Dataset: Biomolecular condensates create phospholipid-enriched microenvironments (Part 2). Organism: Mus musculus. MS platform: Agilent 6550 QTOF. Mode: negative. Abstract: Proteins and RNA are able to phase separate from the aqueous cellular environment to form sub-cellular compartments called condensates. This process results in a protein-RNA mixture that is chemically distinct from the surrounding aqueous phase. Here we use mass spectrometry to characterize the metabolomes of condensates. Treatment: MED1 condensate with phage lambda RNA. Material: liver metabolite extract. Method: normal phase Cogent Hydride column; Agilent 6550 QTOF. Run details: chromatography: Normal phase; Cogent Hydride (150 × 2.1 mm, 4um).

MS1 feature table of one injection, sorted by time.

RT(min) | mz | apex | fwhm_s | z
23.05 | 366.391 | 9.4e3 | 30 | -
23.05 | 134.993 | 8.3e3 | 19 | -
23.05 | 235.923 | 8.1e3 | 23 | -
23.07 | 173.958 | 4.3e4 | 249 | -
23.07 | 564.856 | 1.7e4 | 75 | -
23.07 | 136.992 | 1.6e4 | 112 | -
23.07 | 662.838 | 1.4e4 | 70 | -
23.07 | 314.055 | 1.1e4 | 70 | -
23.07 | 513.910 | 1.0e4 | 23 | -
23.07 | 376.395 | 1.0e4 | 38 | -
23.07 | 115.921 | 9.1e3 | 56 | -
23.07 | 417.880 | 8.7e3 | 6 | -
23.07 | 917.785 | 8.4e3 | 31 | -
23.07 | 916.785 | 7.3e3 | 12 | -
23.07 | 572.862 | 7.0e3 | 12 | -
23.09 | 260.956 | 4.3e4 | 141 | -
23.09 | 706.843 | 2.2e4 | 99 | -
23.09 | 705.845 | 2.0e4 | 92 | -
23.09 | 614.852 | 1.6e4 | 86 | -
23.09 | 438.882 | 1.6e4 | 79 | -
23.09 | 42.002 | 9.6e3 | 38 | -
23.09 | 918.784 | 8.5e3 | 20 | -
23.09 | 532.862 | 7.8e3 | 20 | -
23.09 | 508.380 | 7.8e3 | 14 | -
23.09 | 636.836 | 6.8e3 | 7 | -
23.09 | 367.390 | 6.2e3 | 8 | -
23.10 | 603.868 | 2.4e4 | 99 | -
23.10 | 613.853 | 1.5e4 | 84 | -
23.10 | 488.876 | 1.5e4 | 63 | -
23.10 | 768.812 | 1.3e4 | 54 | -
23.10 | 615.886 | 1.1e4 | 74 | -
23.10 | 620.870 | 8.7e3 | 24 | -
23.10 | 793.809 | 7.7e3 | 17 | -
23.10 | 611.855 | 7.3e3 | 14 | -
23.12 | 420.918 | 2.1e4 | 115 | -
23.12 | 632.860 | 1.0e4 | 75 | -
23.12 | 596.344 | 9.7e3 | 24 | -
23.12 | 450.385 | 9.6e3 | 25 | -
23.12 | 552.363 | 9.1e3 | 29 | -
23.12 | 554.866 | 8.4e3 | 28 | -
23.14 | 664.838 | 1.9e4 | 78 | -
23.14 | 332.914 | 1.8e4 | 102 | -
23.14 | 612.855 | 1.2e4 | 66 | -
23.14 | 812.811 | 1.2e4 | 66 | -
23.14 | 616.880 | 1.2e4 | 77 | -
23.14 | 899.779 | 1.2e4 | 64 | -
23.14 | 900.777 | 1.1e4 | 65 | -
23.14 | 543.899 | 9.1e3 | 23 | -
23.14 | 360.902 | 8.3e3 | 25 | -
23.17 | 448.892 | 1.2e4 | 46 | -
23.17 | 767.813 | 9.1e3 | 24 | -
23.18 | 426.901 | 1.3e4 | 42 | -
23.25 | 242.963 | 9.5e3 | 16 | -
23.25 | 493.369 | 7.9e3 | 12 | -
23.27 | 331.919 | 1.1e4 | 82 | -
23.28 | 156.003 | 2.6e4 | 240 | -
23.28 | 156.021 | 1.1e4 | 28 | -
23.28 | 646.874 | 7.7e3 | 24 | -
23.28 | 901.776 | 7.4e3 | 6 | -
23.32 | 524.891 | 9.1e3 | 61 | -
23.32 | 104.021 | 8.0e3 | 13 | -
23.33 | 513.905 | 9.2e3 | 15 | -
23.37 | 467.869 | 7.9e3 | 9 | -
23.37 | 571.848 | 7.4e3 | 14 | -
23.38 | 354.909 | 7.7e3 | 11 | -
23.40 | 214.968 | 9.3e3 | 76 | -
23.43 | 289.272 | 9.8e3 | 10 | -
23.43 | 123.043 | 8.3e3 | 20 | -
23.45 | 552.363 | 7.8e3 | 10 | -
23.45 | 565.858 | 7.7e3 | 10 | -
23.47 | 330.920 | 3.2e4 | 163 | -
23.47 | 526.892 | 1.0e4 | 76 | -
23.47 | 513.910 | 9.5e3 | 34 | -
23.47 | 255.980 | 7.7e3 | 9 | -
23.52 | 480.369 | 7.1e3 | 6 | -
23.53 | 395.870 | 1.3e4 | 18 | -
23.55 | 405.904 | 2.8e4 | 139 | -
23.55 | 199.954 | 6.7e3 | 6 | -
23.57 | 197.959 | 1.3e4 | 88 | -
23.58 | 134.993 | 8.8e3 | 20 | -
23.58 | 376.395 | 7.5e3 | 6 | -
23.63 | 201.990 | 8.1e3 | 13 | -
23.70 | 157.001 | 1.5e4 | 101 | -
23.70 | 543.898 | 9.2e3 | 23 | -
23.70 | 123.043 | 8.7e3 | 13 | -
23.71 | 215.068 | 4.3e4 | 114 | -
23.73 | 423.917 | 3.2e4 | 147 | -
23.73 | 980.016 | 8.2e3 | 20 | -
23.75 | 285.984 | 2.8e4 | 117 | -
23.75 | 347.936 | 9.0e3 | 20 | -
23.76 | 449.900 | 1.4e4 | 64 | -
23.78 | 318.942 | 1.6e4 | 97 | -
23.78 | 308.107 | 7.7e3 | 10 | -
23.80 | 768.812 | 8.9e3 | 9 | -
23.80 | 199.955 | 7.4e3 | 10 | -
23.81 | 487.050 | 1.5e4 | 90 | -
23.81 | 329.924 | 9.4e3 | 45 | -
23.83 | 213.971 | 8.9e3 | 33 | -
23.83 | 492.869 | 7.6e3 | 5 | -
23.85 | 541.905 | 1.4e4 | 90 | -
